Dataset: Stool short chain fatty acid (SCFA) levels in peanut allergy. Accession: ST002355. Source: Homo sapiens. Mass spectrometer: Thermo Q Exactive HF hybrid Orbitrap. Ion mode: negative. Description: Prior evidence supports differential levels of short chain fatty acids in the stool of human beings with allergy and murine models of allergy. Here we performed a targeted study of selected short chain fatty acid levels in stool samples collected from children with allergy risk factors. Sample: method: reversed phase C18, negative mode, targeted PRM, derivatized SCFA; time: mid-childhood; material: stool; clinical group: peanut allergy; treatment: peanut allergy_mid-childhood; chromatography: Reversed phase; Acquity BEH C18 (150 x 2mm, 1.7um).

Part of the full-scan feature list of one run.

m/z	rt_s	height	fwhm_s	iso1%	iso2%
317.8924	647	6.6e3	19	-	-
232.7637	647	6.4e3	5	-	-
288.9535	647	5.9e3	37	-	-
366.8750	647	5.9e3	14	-	-
422.1839	647	1.9e4	3	-	-
348.0968	647	1.1e4	3	-	-
354.0406	647	6.0e3	2	-	-
360.8582	647	5.2e3	9	-	-
370.1414	647	5.0e3	2	-	-
237.9244	647	5.0e3	6	-	-
368.0557	647	2.1e4	3	-	-
364.1130	647	1.5e4	3	-	-
352.0450	647	1.3e4	3	-	-
374.9849	647	8.8e3	3	-	-
340.1516	647	8.7e3	3	-	-
385.0138	647	7.8e3	3	-	-
234.7613	647	7.8e3	3	-	-
342.0162	647	7.2e3	2	-	-
290.8736	647	7.0e3	80	-	-
382.1307	647	6.6e3	1	-	-
477.1545	647	6.6e3	12	-	-
458.8621	647	5.9e3	6	-	-
437.8487	647	5.7e3	6	-	-
432.8656	647	5.3e3	12	-	-
243.9562	647	5.1e3	4	-	-
463.0302	647	2.3e4	3	-	-
395.0424	647	1.4e4	3	-	-
348.0189	647	1.3e4	2	-	-
351.0058	647	1.1e4	4	-	-
350.0168	647	9.5e3	3	-	-
180.8124	647	7.0e3	3	-	-
463.8963	647	7.0e3	82	-	-
350.0452	647	6.8e3	2	-	-
248.0802	648	7.0e3	3	-	-
156.9244	648	5.5e3	17	-	-
215.1649	648	8.5e3	6	-	-
315.1813	648	7.8e3	5	-	-
229.1080	648	6.4e3	1	-	-
163.9405	648	5.8e3	22	-	-
294.8853	648	5.0e3	5	-	-
436.1015	648	1.9e4	2	-	-
234.1579	648	5.9e3	8	-	-
230.7662	648	5.3e3	4	-	-
425.1622	648	7.6e3	5	-	-
213.0223	648	5.9e3	2	-	-
204.9563	649	5.8e3	6	-	-
468.8971	649	5.8e3	5	-	-
436.2458	649	5.6e3	2	-	-
184.8950	649	5.3e3	6	-	-
274.9604	649	7.9e3	78	-	-
159.1018	649	5.6e3	4	-	-
323.9008	649	5.0e3	5	-	-
325.0792	649	2.0e4	6	22	-
174.9139	649	1.2e4	9	-	-
385.9392	649	6.7e3	11	-	-
214.1072	649	5.3e3	3	-	-
323.1505	650	1.5e4	4	-	-
339.9089	650	7.5e3	4	-	-
156.8946	650	6.0e3	6	-	-
235.8611	651	8.5e3	7	-	-
171.8306	651	8.2e3	4	-	-
371.1900	651	6.8e3	4	-	-
180.9289	651	6.3e3	6	-	-
297.0612	651	5.9e3	6	-	-
292.9871	651	5.4e3	6	-	-
356.9242	651	5.6e3	10	-	-
162.8926	651	5.5e3	2	-	-
410.1703	651	5.9e3	5	-	-
377.8441	651	5.0e3	4	-	-
382.8616	652	5.1e3	4	-	-
423.1618	652	6.6e3	7	-	-
410.1856	652	5.9e3	2	-	-
453.1278	652	5.6e3	3	-	-
325.2889	652	2.2e4	6	19	-
437.2047	652	1.5e4	3	-	-
343.0798	652	9.8e3	3	-	-
444.8914	652	7.1e3	16	-	-
328.1924	652	5.0e3	3	-	-
449.1504	653	1.5e4	3	-	-
171.8312	653	1.2e4	4	-	-
299.0634	653	1.1e4	2	-	-
277.9065	653	5.7e3	6	-	-
237.9447	653	5.4e3	1	-	-
190.0140	653	5.0e3	2	-	-
266.9479	653	6.3e3	3	-	-
272.0446	653	1.2e4	2	-	-
188.9509	653	6.3e3	3	-	-
246.1638	654	5.3e3	5	-	-
200.9190	654	5.3e3	10	-	-
244.1542	654	5.0e3	4	-	-
255.1213	654	6.1e3	2	-	-
305.1186	654	5.7e3	2	-	-
267.1062	654	6.3e3	8	-	-
160.9146	654	5.4e3	7	-	-
422.1839	654	2.3e4	3	-	-
285.2073	654	2.0e4	4	-	-
351.1241	654	8.6e3	3	-	-
403.8786	654	6.8e3	12	-	-
356.2294	655	2.0e4	3	-	-
257.1759	655	6.0e3	5	-	-
275.9061	655	6.1e3	6	-	-
169.8344	655	5.2e3	3	-	-
287.2230	656	6.3e3	5	-	-
156.8945	656	5.0e3	3	-	-
171.8309	656	9.8e3	3	-	-
248.0800	656	5.8e3	2	-	-
254.9057	656	5.0e3	9	-	-
325.2869	656	2.2e4	2	19	-
284.9249	656	6.1e3	7	-	-
481.1460	657	9.2e3	2	-	-
257.1031	657	5.8e3	10	-	-
430.9287	657	5.2e3	2	-	-
161.9127	657	5.9e3	7	-	-
358.1414	657	5.9e3	4	-	-
325.2914	657	1.7e4	2	-	-
448.1381	658	2.1e4	3	-	-
333.1298	658	8.7e3	2	-	-
153.9323	658	5.4e3	3	-	-
204.9562	658	6.2e3	2	-	-
375.1815	658	5.7e3	1	-	-
